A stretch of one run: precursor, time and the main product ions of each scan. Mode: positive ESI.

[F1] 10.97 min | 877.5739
m_z = [123.1218, 146.9816, 164.9872, 184.0758, 557.4600, 603.5284, 604.5505, 605.5425, 621.4805, 622.4940, 623.4792, 625.3702, 625.5147, 626.5186, 627.5242, 681.4416, 740.5203, 741.5297, 746.4886, 747.4695, 748.5016, 749.4987, 750.5116, 751.5225, 805.4781, 805.5678, 806.5421, 807.5730, 808.3478, 808.5826, 809.4702, 809.5859, 810.5251, 810.5924, 811.6146, 812.5812]
y = [4, 94, 4, 5, 4, 19, 5, 3, 5, 12, 10, 5, 45, 19, 11, 5, 8, 6, 6, 5, 4, 32, 20, 8, 3, 12, 9, 6, 5, 100, 5, 35, 8, 21, 5, 4]

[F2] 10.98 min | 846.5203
m_z = [121.1025, 146.9822, 164.9768, 184.0732, 313.2734, 415.2055, 441.2404, 442.2438, 459.2456, 463.2447, 522.2677, 573.4694, 573.5043, 574.4795, 575.5042, 577.4673, 577.5310, 595.3589, 595.4693, 596.4587, 597.4926, 599.4561, 599.4999, 600.4567, 600.5012, 719.4544, 720.4700, 721.4872, 723.4929, 778.5339, 779.5297, 780.5411, 781.5526, 782.4498, 782.5656, 783.5667]
y = [7, 100, 5, 12, 6, 6, 5, 5, 5, 5, 5, 14, 14, 11, 8, 6, 18, 7, 61, 22, 13, 9, 29, 5, 8, 38, 23, 13, 40, 92, 34, 22, 5, 7, 62, 7]

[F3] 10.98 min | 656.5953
m_z = [637.4647, 656.5969]
y = [2, 100]

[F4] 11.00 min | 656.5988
m_z = [655.3596, 655.6011, 656.5930]
y = [2, 2, 100]

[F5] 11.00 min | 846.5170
m_z = [121.1022, 146.9835, 164.9948, 184.0745, 313.2675, 441.2466, 467.2602, 478.3423, 573.4199, 573.4875, 574.5020, 577.5108, 577.5418, 595.3439, 595.4700, 596.3964, 596.4831, 597.4767, 599.5060, 600.4567, 600.5076, 719.4673, 720.4620, 721.4709, 723.4945, 724.4975, 778.5406, 779.4337, 779.5389, 780.5134, 780.5521, 781.5688, 782.4296, 782.5699, 783.5477, 783.6281]
y = [5, 100, 4, 13, 5, 4, 6, 4, 5, 15, 5, 13, 12, 4, 60, 4, 20, 9, 39, 6, 6, 47, 22, 14, 30, 8, 78, 7, 38, 11, 12, 6, 5, 58, 5, 4]

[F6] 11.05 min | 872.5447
m_z = [146.9819, 164.9968, 184.0706, 313.2746, 489.2447, 599.5086, 600.5109, 603.5346, 619.4744, 621.4892, 622.4968, 623.5150, 624.4916, 625.4411, 625.5283, 626.5247, 740.5148, 745.3298, 745.4796, 746.3577, 746.4926, 747.4956, 749.5092, 750.5137, 802.5183, 804.5581, 805.4310, 805.5598, 806.5434, 806.5767, 807.5757, 808.5809, 809.5952, 868.6562, 868.6997, 869.6796]
y = [74, 8, 4, 6, 4, 14, 5, 9, 4, 100, 44, 8, 5, 4, 27, 5, 4, 6, 67, 3, 27, 6, 30, 5, 3, 99, 6, 43, 9, 12, 5, 41, 8, 4, 4, 6]

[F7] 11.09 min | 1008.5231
m_z = [146.9835, 351.1423, 441.2258, 489.2444, 584.4814, 599.4688, 599.5219, 600.5226, 603.5179, 621.4899, 622.4867, 625.5089, 626.5268, 745.3132, 745.4767, 746.3666, 746.4727, 746.5064, 747.4451, 749.4982, 766.5177, 782.5624, 802.5431, 804.5516, 805.4271, 805.4638, 805.5638, 806.5787, 808.5973, 809.5930, 809.6460, 810.5963, 868.6992, 872.5208, 876.5835]
y = [25, 5, 7, 6, 5, 5, 5, 6, 8, 33, 17, 13, 8, 9, 44, 5, 15, 19, 7, 20, 6, 5, 7, 100, 9, 18, 74, 11, 55, 23, 8, 10, 6, 6, 7]

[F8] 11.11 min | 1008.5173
m_z = [146.9798, 164.9932, 188.0070, 212.2437, 557.4499, 599.4973, 603.5372, 621.4285, 621.4791, 622.2896, 622.4915, 623.4921, 625.4738, 625.5328, 740.5037, 745.3555, 745.3967, 745.4699, 746.4669, 747.4802, 749.4109, 749.4948, 750.5163, 782.5739, 783.5547, 802.5295, 804.3942, 804.4423, 804.5512, 805.5455, 806.5538, 808.3943, 808.5809, 809.5866, 828.5644, 872.5015]
y = [23, 11, 5, 5, 7, 8, 14, 14, 45, 5, 18, 8, 12, 10, 8, 8, 8, 48, 22, 8, 7, 13, 6, 8, 6, 8, 9, 14, 100, 39, 25, 6, 52, 18, 9, 9]

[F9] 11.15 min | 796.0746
m_z = [146.9812, 164.9906, 184.0730, 185.0522, 185.0734, 595.4789, 596.4804, 599.4968, 613.5194, 615.4703, 621.4164, 621.4803, 622.4879, 625.5154, 656.5917, 657.5741, 719.4706, 723.5019, 735.4885, 737.5131, 739.4837, 745.4813, 746.4628, 749.5071, 778.5230, 779.5427, 780.5573, 782.4709, 782.5696, 783.5757, 784.5739, 786.5965, 792.5074, 792.5503, 793.5582, 794.5582]
y = [40, 4, 100, 6, 5, 4, 4, 8, 5, 4, 4, 7, 9, 7, 6, 4, 4, 6, 4, 8, 4, 12, 4, 6, 6, 5, 5, 6, 23, 15, 10, 5, 4, 4, 6, 9]

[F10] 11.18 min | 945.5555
m_z = [146.9813, 184.0662, 600.5134, 603.5298, 604.5341, 621.4907, 622.4924, 623.4720, 623.4938, 625.4387, 625.5180, 626.4593, 626.5153, 627.5167, 740.5015, 745.4685, 746.4498, 746.4845, 747.4934, 749.3093, 749.5109, 750.4501, 750.5257, 751.5110, 778.4799, 804.5373, 805.5544, 806.5339, 806.5715, 807.5633, 808.3459, 808.5857, 809.5822, 810.5422, 810.5885, 811.5881]
y = [81, 7, 8, 17, 10, 13, 19, 7, 9, 10, 41, 6, 17, 6, 10, 6, 6, 11, 11, 6, 43, 16, 17, 13, 8, 11, 18, 15, 14, 5, 6, 100, 56, 8, 20, 8]

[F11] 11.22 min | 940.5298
m_z = [146.9807, 164.9916, 184.0739, 313.2682, 441.2456, 489.2368, 599.5031, 600.4930, 600.5316, 603.5310, 621.3197, 621.4890, 622.4789, 623.4687, 625.5157, 626.5143, 745.2350, 745.3242, 745.4784, 746.4902, 747.4490, 747.4926, 749.4297, 749.5123, 802.5386, 804.2897, 804.3860, 804.5547, 805.4224, 805.5568, 806.5679, 808.4274, 808.4925, 808.5758, 809.5755, 868.7072]
y = [57, 9, 5, 5, 3, 6, 17, 5, 5, 4, 3, 67, 31, 12, 19, 5, 4, 4, 64, 29, 4, 4, 6, 23, 4, 3, 4, 100, 5, 56, 17, 3, 9, 33, 9, 4]

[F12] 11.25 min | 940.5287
m_z = [146.9230, 146.9494, 146.9806, 184.0609, 184.0783, 489.2377, 599.4884, 599.5225, 600.5060, 603.5374, 621.4796, 622.3669, 622.4183, 622.4877, 623.3987, 623.4867, 625.4075, 625.5127, 626.5045, 745.4791, 746.4010, 746.4780, 747.4912, 748.4897, 749.4936, 750.5005, 782.5693, 783.5559, 804.3227, 804.5531, 805.3572, 805.5525, 806.5659, 807.5737, 808.5818, 809.5893]
y = [3, 4, 37, 4, 3, 6, 8, 9, 6, 6, 56, 4, 5, 30, 3, 4, 3, 8, 4, 48, 4, 22, 8, 2, 14, 3, 4, 4, 4, 100, 3, 40, 7, 3, 38, 8]

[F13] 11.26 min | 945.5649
m_z = [146.9833, 164.9960, 206.0543, 600.5073, 603.5258, 621.4869, 622.4845, 623.4788, 625.3977, 625.5190, 626.5095, 627.4227, 627.5120, 740.5305, 741.5455, 745.4767, 746.4864, 747.4734, 747.5249, 749.5096, 750.4128, 750.5153, 751.4952, 804.5451, 805.4581, 805.5544, 806.4966, 806.5584, 807.5911, 808.4628, 808.5803, 809.4016, 809.5902, 810.4981, 810.5905, 811.5963]
y = [83, 15, 5, 7, 10, 10, 12, 12, 5, 29, 14, 5, 8, 9, 7, 9, 20, 11, 6, 51, 6, 18, 8, 10, 9, 21, 9, 16, 8, 8, 100, 9, 55, 6, 25, 9]

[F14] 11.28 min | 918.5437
m_z = [146.9830, 164.9964, 184.0811, 239.2033, 577.5096, 578.4634, 578.5271, 579.5066, 595.4771, 596.4995, 599.5082, 600.4478, 600.5123, 622.4890, 720.4698, 723.4906, 724.4005, 724.4421, 724.4965, 725.5022, 766.5621, 778.5526, 779.5337, 780.5206, 781.5627, 782.5677, 783.5665, 784.5076, 784.5399, 804.5076, 805.5720, 808.5624, 809.6042, 831.5405, 850.6724, 851.6611]
y = [95, 17, 5, 5, 22, 5, 8, 9, 5, 7, 27, 7, 15, 6, 10, 31, 8, 9, 18, 9, 6, 21, 9, 5, 6, 100, 39, 7, 9, 7, 6, 8, 7, 5, 6, 6]

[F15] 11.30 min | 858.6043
m_z = [117.0737, 131.1199, 146.9803, 148.9796, 164.9900, 175.1469, 184.0755, 515.2622, 607.4843, 621.4821, 653.5091, 653.5530, 654.5233, 654.5582, 671.5173, 672.5094, 674.5183, 675.4041, 675.4703, 675.5396, 676.5138, 677.5265, 719.4328, 725.4095, 733.4760, 790.5026, 795.4787, 796.4914, 799.4311, 799.5148, 800.4821, 800.5258, 801.4721, 856.5781, 858.6030]
y = [6, 7, 100, 5, 10, 6, 30, 9, 5, 6, 6, 10, 7, 6, 7, 9, 6, 12, 12, 48, 17, 10, 6, 6, 7, 5, 9, 6, 14, 24, 9, 11, 7, 9, 32]

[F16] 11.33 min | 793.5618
m_z = [146.9794, 147.0124, 164.0113, 184.0739, 185.0664, 599.4521, 599.5057, 600.4899, 607.4673, 609.4557, 609.4932, 610.4756, 613.5194, 621.3856, 621.4811, 622.4828, 719.4744, 723.4913, 733.4872, 734.4448, 734.4802, 735.4935, 737.5088, 745.3965, 745.4877, 746.4899, 749.5139, 778.5275, 779.5359, 782.5624, 783.5691, 784.5676, 786.5872, 790.5021, 791.5395, 793.5551]
y = [38, 6, 6, 100, 7, 5, 10, 5, 6, 4, 5, 5, 4, 5, 18, 7, 6, 9, 7, 4, 5, 4, 8, 6, 16, 9, 7, 11, 7, 40, 22, 7, 5, 5, 6, 8]

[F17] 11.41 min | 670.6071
m_z = [311.2818, 670.6082]
y = [1, 100]

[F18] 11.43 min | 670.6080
m_z = [670.6078]
y = [100]

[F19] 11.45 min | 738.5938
m_z = [146.9823, 184.0728, 185.0774, 535.4620, 536.4565, 557.4540, 558.4336, 558.4585, 670.6070, 671.6090, 672.5402, 672.6154, 673.6136, 681.4457, 682.4532]
y = [21, 12, 4, 8, 4, 14, 3, 3, 100, 47, 3, 12, 2, 10, 5]

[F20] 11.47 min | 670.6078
m_z = [670.3624, 670.6074]
y = [1, 100]

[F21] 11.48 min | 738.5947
m_z = [146.9817, 164.9980, 184.0706, 185.0771, 439.2301, 535.4725, 536.4783, 557.4550, 558.4593, 599.4976, 670.4969, 670.6061, 671.6088, 672.6221, 673.6311, 681.4332, 682.4410]
y = [26, 2, 20, 3, 3, 10, 4, 17, 4, 2, 9, 100, 43, 12, 2, 10, 2]

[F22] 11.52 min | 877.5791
m_z = [146.9820, 158.9655, 226.9521, 603.5281, 604.5414, 621.4968, 622.4177, 622.4948, 623.4678, 623.5019, 625.5211, 626.4319, 626.4735, 626.5267, 627.5217, 670.6125, 671.6119, 745.4821, 746.4779, 747.4841, 749.5130, 750.4631, 750.5240, 751.4689, 751.5093, 805.4813, 805.5570, 806.5577, 807.5719, 808.5875, 809.4465, 809.4962, 809.5847, 810.5396, 810.5997, 811.5641]
y = [97, 12, 9, 16, 12, 9, 8, 18, 12, 13, 55, 6, 6, 22, 7, 8, 6, 7, 11, 8, 52, 10, 22, 6, 6, 6, 26, 8, 8, 100, 6, 11, 56, 15, 21, 8]

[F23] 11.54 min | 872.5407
m_z = [146.9823, 158.9653, 164.9924, 184.0756, 203.1801, 226.9517, 239.2224, 313.2725, 489.2163, 489.2431, 599.5062, 600.5057, 601.5200, 603.5291, 621.2714, 621.4868, 622.4842, 623.4960, 625.4352, 625.5204, 670.5868, 670.6186, 671.6179, 740.5326, 745.3673, 745.4789, 746.4818, 747.4849, 749.5161, 804.5480, 805.4312, 805.5539, 806.5590, 807.5390, 808.5849, 809.5670]
y = [72, 12, 10, 4, 5, 6, 3, 9, 4, 4, 11, 12, 3, 9, 3, 93, 35, 10, 4, 15, 3, 3, 4, 3, 7, 76, 37, 10, 21, 100, 5, 47, 22, 4, 37, 7]

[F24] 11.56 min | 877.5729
m_z = [146.9824, 158.9667, 164.9917, 184.0505, 188.0058, 226.9277, 226.9572, 465.2213, 603.5368, 604.5383, 605.5421, 621.4756, 622.4891, 623.4969, 625.5136, 626.4622, 626.5300, 627.5112, 670.6006, 741.5220, 746.4872, 747.4233, 747.4954, 749.5136, 750.5134, 751.5229, 804.5583, 805.5626, 806.5542, 808.4418, 808.5822, 809.5024, 809.5948, 810.5125, 810.5933, 811.5898]
y = [100, 12, 11, 4, 4, 4, 6, 4, 16, 7, 5, 6, 21, 15, 53, 7, 20, 4, 4, 5, 15, 5, 10, 44, 25, 8, 4, 22, 12, 9, 89, 8, 42, 5, 19, 6]

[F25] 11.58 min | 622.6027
m_z = [224.2256, 236.1438, 236.2366, 237.2456, 243.9320, 250.2438, 252.2647, 253.2676, 254.2432, 264.2110, 264.2666, 265.2121, 265.2588, 282.2737, 283.2454, 283.2833, 291.9109, 340.3283, 351.9580, 373.9663, 393.9250, 413.9796, 415.9165, 415.9667, 421.2329, 457.0057, 475.9857, 477.9911, 540.0078, 541.0138, 558.0239, 575.4144, 601.9924]
y = [3, 2, 21, 6, 2, 3, 18, 3, 5, 6, 100, 6, 17, 17, 3, 4, 2, 3, 3, 2, 2, 4, 3, 3, 3, 2, 3, 4, 9, 2, 6, 2, 2]

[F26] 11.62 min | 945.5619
m_z = [146.9466, 146.9809, 158.9623, 226.9500, 314.2855, 603.4833, 603.5327, 605.5379, 622.3977, 622.4905, 625.5121, 626.5059, 627.5181, 670.6014, 740.5284, 746.4378, 746.4719, 747.4280, 747.4686, 749.4362, 749.5132, 750.4579, 750.5096, 751.5150, 804.5537, 805.5573, 806.4283, 806.5464, 807.5486, 808.4061, 808.5786, 809.4683, 809.5750, 810.5594, 810.6139, 811.5686]
y = [10, 86, 17, 17, 9, 7, 8, 7, 7, 22, 42, 17, 8, 9, 7, 9, 11, 7, 12, 17, 42, 7, 12, 11, 7, 29, 9, 23, 6, 6, 100, 11, 52, 12, 10, 7]

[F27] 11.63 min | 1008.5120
m_z = [146.9854, 158.9677, 226.9568, 294.9363, 599.5206, 603.5453, 621.3900, 621.4849, 622.4383, 622.4932, 623.4948, 625.5059, 625.5347, 626.4855, 723.4917, 745.4687, 746.4595, 749.5123, 750.4986, 782.5692, 802.5303, 804.2951, 804.3903, 804.5488, 805.5566, 806.5598, 808.4272, 808.5800, 809.5147, 809.5645, 809.6014, 810.5904, 873.5479]
y = [22, 5, 8, 4, 4, 5, 5, 28, 4, 7, 9, 8, 7, 5, 4, 36, 14, 10, 4, 10, 5, 6, 7, 100, 46, 12, 5, 33, 4, 7, 7, 4, 5]

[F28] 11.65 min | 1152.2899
m_z = [146.9802, 184.0731, 223.0684, 239.1005, 297.0848, 299.0675, 300.0604, 355.0693, 356.0703, 357.0611, 358.0658, 359.0338, 360.0338, 361.0186, 371.0998, 372.0974, 373.0924, 375.0824, 429.0838, 430.0902, 431.0894, 445.1170, 446.1208, 447.1137, 723.4932, 778.5333, 782.5209, 782.5692, 783.5756, 804.5282, 804.5605, 805.5688, 808.5790, 809.5947, 810.5893, 1152.2891]
y = [3, 7, 3, 3, 3, 8, 5, 20, 12, 8, 3, 4, 3, 3, 10, 6, 8, 3, 7, 4, 7, 6, 5, 2, 2, 3, 3, 7, 4, 7, 8, 6, 7, 4, 3, 100]

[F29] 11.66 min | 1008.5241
m_z = [146.9615, 146.9836, 226.9219, 226.9553, 621.4029, 621.4865, 622.4299, 622.4932, 623.4586, 625.5153, 745.3864, 745.4838, 746.4223, 746.4829, 747.5131, 749.4569, 750.4841, 804.3992, 804.4670, 804.5515, 805.5595, 806.5317, 808.4359, 808.5810, 809.5522, 809.5964, 873.5325]
y = [6, 22, 7, 15, 6, 32, 10, 8, 6, 12, 13, 41, 6, 28, 6, 6, 8, 7, 28, 100, 63, 14, 6, 51, 11, 13, 6]

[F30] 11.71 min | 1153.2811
m_z = [146.9656, 146.9810, 184.0740, 227.0352, 239.1025, 299.0669, 300.0667, 355.0736, 356.0698, 357.0688, 358.0718, 359.0263, 360.0221, 371.0967, 372.0943, 373.0862, 429.0932, 432.0845, 447.1135, 448.1130, 740.5159, 745.4821, 749.5210, 766.5366, 782.5043, 782.5594, 783.5500, 804.5464, 805.5632, 808.5791, 809.5777, 810.5698, 810.6188, 1151.0564, 1151.2849, 1153.2841]
y = [2, 3, 10, 2, 3, 3, 3, 6, 7, 7, 2, 5, 4, 6, 5, 4, 4, 3, 2, 3, 4, 3, 2, 3, 4, 7, 3, 12, 7, 6, 6, 2, 3, 4, 91, 100]

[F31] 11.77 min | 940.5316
m_z = [146.9543, 146.9817, 164.9873, 226.9510, 313.2716, 548.3104, 599.4325, 599.5070, 600.4994, 603.4861, 603.5209, 621.3685, 621.4844, 622.4851, 623.4456, 623.4944, 625.5139, 626.5109, 740.4826, 745.3521, 745.4779, 746.4842, 747.4164, 747.4938, 749.5040, 750.4983, 804.3038, 804.3542, 804.5532, 805.5517, 806.5653, 807.5435, 808.4493, 808.5824, 809.5301, 809.5873]
y = [6, 66, 4, 9, 4, 4, 3, 13, 9, 3, 5, 6, 66, 30, 4, 5, 16, 4, 4, 8, 67, 40, 7, 8, 11, 5, 5, 7, 100, 43, 19, 3, 6, 46, 4, 14]

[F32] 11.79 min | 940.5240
m_z = [146.9827, 164.9877, 184.0640, 313.2631, 441.2270, 489.2234, 548.2982, 599.4720, 599.5051, 600.5010, 601.4922, 603.4866, 621.2693, 621.4807, 622.3643, 622.4889, 623.4905, 625.5161, 626.5113, 645.4964, 740.5148, 745.4741, 746.4739, 747.4775, 749.5170, 783.5613, 798.5091, 804.3290, 804.5475, 805.3910, 805.5553, 806.5474, 807.5538, 808.4691, 808.5796, 809.5927]
y = [53, 5, 4, 5, 2, 6, 3, 8, 10, 5, 3, 3, 2, 64, 5, 24, 7, 15, 6, 2, 3, 52, 24, 6, 17, 3, 3, 4, 100, 3, 49, 13, 6, 5, 36, 6]

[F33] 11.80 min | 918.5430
m_z = [146.9826, 158.9711, 164.9946, 226.9445, 577.4724, 577.5168, 578.5125, 596.4790, 599.5013, 600.5046, 621.4740, 622.5151, 649.5151, 719.4497, 723.2829, 723.4124, 723.4736, 724.5071, 725.5031, 745.4902, 766.4841, 778.5148, 779.5417, 780.5133, 781.4988, 781.5565, 782.4524, 782.5625, 783.5322, 783.5780, 784.5811, 804.5546, 805.5705, 808.4571, 808.5679, 852.6902]
y = [100, 10, 7, 7, 8, 17, 16, 7, 35, 21, 9, 7, 6, 8, 7, 9, 42, 13, 7, 8, 8, 6, 13, 8, 6, 9, 6, 88, 26, 35, 17, 9, 8, 6, 8, 8]

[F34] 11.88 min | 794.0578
m_z = [146.9505, 146.9812, 164.0083, 184.0726, 185.0812, 526.3219, 577.4971, 599.4868, 600.5047, 609.4698, 613.5174, 621.4417, 621.4822, 622.4894, 625.4711, 625.5143, 626.5228, 723.4824, 724.4525, 724.4931, 728.5289, 733.4732, 735.4997, 737.4892, 745.4703, 746.4763, 749.5101, 750.5131, 778.5298, 780.5529, 782.4388, 782.5701, 783.5616, 790.5376, 791.5224, 792.5497]
y = [4, 43, 4, 100, 7, 3, 5, 10, 3, 8, 5, 4, 11, 6, 3, 5, 3, 14, 4, 5, 4, 9, 4, 5, 12, 6, 7, 6, 9, 3, 4, 29, 13, 5, 4, 13]

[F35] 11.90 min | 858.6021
m_z = [119.0777, 133.0993, 146.9828, 184.0213, 184.0703, 188.0081, 247.2558, 258.0858, 265.1954, 322.0562, 515.2384, 577.4983, 595.4651, 609.4667, 622.4939, 625.4491, 653.5084, 653.5639, 654.5663, 671.4661, 671.5120, 672.5073, 675.5330, 676.5340, 677.5173, 725.5363, 745.4380, 788.5258, 796.4904, 799.4208, 799.5256, 800.3553, 800.5241, 801.5583, 854.5585, 858.5957]
y = [6, 8, 100, 6, 32, 9, 6, 8, 6, 6, 6, 7, 6, 11, 7, 6, 10, 7, 7, 10, 8, 7, 49, 29, 7, 6, 6, 8, 9, 10, 31, 5, 17, 10, 9, 47]

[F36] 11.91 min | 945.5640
m_z = [146.9806, 600.5015, 603.5296, 604.5348, 621.4780, 622.4907, 623.4431, 623.4867, 625.5164, 626.5174, 627.5188, 628.5269, 740.4875, 740.5387, 745.4921, 746.4891, 747.4476, 749.3896, 749.4321, 749.5115, 750.4681, 750.5087, 751.4738, 751.5172, 804.5150, 804.5516, 805.5518, 806.5149, 806.5658, 808.4755, 808.5841, 809.4995, 809.5867, 810.5507, 810.5965, 811.5497]
y = [100, 5, 11, 5, 21, 19, 5, 8, 49, 18, 6, 6, 5, 5, 6, 20, 5, 5, 7, 41, 12, 20, 5, 6, 10, 15, 19, 8, 18, 14, 87, 9, 48, 19, 19, 6]

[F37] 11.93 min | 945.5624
m_z = [146.9828, 164.9945, 226.9462, 524.3135, 600.4892, 603.5383, 604.5084, 604.5467, 621.4791, 622.4825, 623.4872, 625.4039, 625.5125, 626.5094, 745.4638, 745.5081, 746.4866, 747.4662, 749.4494, 749.5124, 750.5148, 751.5062, 782.5557, 804.4762, 804.5228, 805.4980, 805.5557, 806.5085, 806.5627, 808.4713, 808.5812, 809.4588, 809.5872, 810.5980, 811.5229, 811.6072]
y = [96, 7, 8, 5, 5, 22, 8, 7, 13, 30, 9, 6, 49, 16, 10, 8, 13, 9, 19, 46, 26, 15, 8, 10, 9, 14, 35, 6, 24, 8, 100, 11, 56, 21, 5, 11]

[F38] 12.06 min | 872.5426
m_z = [146.9819, 147.9847, 164.9943, 184.0792, 203.1786, 313.2682, 441.2336, 489.2453, 599.5064, 600.5140, 603.5380, 604.5450, 621.3267, 621.4861, 622.4878, 623.4877, 625.5167, 626.5151, 740.5043, 745.3366, 745.4838, 746.3690, 746.4757, 747.4817, 749.5112, 750.4734, 804.4276, 804.5562, 805.3616, 805.5620, 806.4557, 806.5643, 807.5610, 808.5898, 809.5382, 809.5928]
y = [75, 3, 6, 4, 3, 8, 4, 4, 15, 7, 11, 3, 2, 87, 39, 8, 18, 3, 3, 4, 62, 4, 23, 9, 18, 3, 9, 100, 3, 45, 3, 12, 3, 38, 3, 6]

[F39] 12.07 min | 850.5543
m_z = [146.9824, 147.9893, 467.2437, 575.5002, 577.5255, 578.5271, 595.4608, 596.4803, 597.4813, 598.5113, 599.4146, 599.5052, 600.5076, 601.4984, 621.4976, 671.4594, 720.4553, 721.4880, 722.4659, 723.4203, 723.4904, 724.4395, 724.4963, 747.4324, 778.5529, 779.5369, 780.5337, 780.5656, 781.5565, 782.4453, 782.5654, 783.5718, 784.4518, 784.5319, 784.5900, 831.5842]
y = [94, 6, 5, 4, 22, 12, 7, 6, 10, 4, 6, 49, 23, 8, 4, 5, 4, 11, 7, 10, 48, 10, 31, 4, 6, 6, 6, 9, 6, 8, 100, 42, 4, 4, 13, 4]

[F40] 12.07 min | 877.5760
m_z = [146.9835, 147.9858, 164.9942, 184.0758, 265.2459, 603.4910, 603.5336, 604.5490, 621.4796, 622.4949, 623.4871, 625.5223, 626.5208, 627.5302, 746.4882, 747.4401, 747.4924, 748.4758, 749.5038, 750.4669, 750.5180, 751.5225, 752.5306, 804.5265, 804.5876, 805.5601, 806.5496, 807.5450, 807.5876, 808.4016, 808.5863, 809.4462, 809.5873, 810.4921, 810.5922, 811.5953]
y = [99, 5, 7, 5, 4, 5, 15, 12, 6, 22, 17, 47, 25, 8, 10, 4, 8, 5, 49, 10, 26, 11, 5, 9, 4, 22, 13, 5, 5, 7, 100, 5, 55, 6, 26, 8]

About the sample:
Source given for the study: animalia
Acquired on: maXis
Preparation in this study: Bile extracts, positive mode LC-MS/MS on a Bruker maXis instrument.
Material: bile
Method: positive mode LC-MS/MS, maXis
Dataset: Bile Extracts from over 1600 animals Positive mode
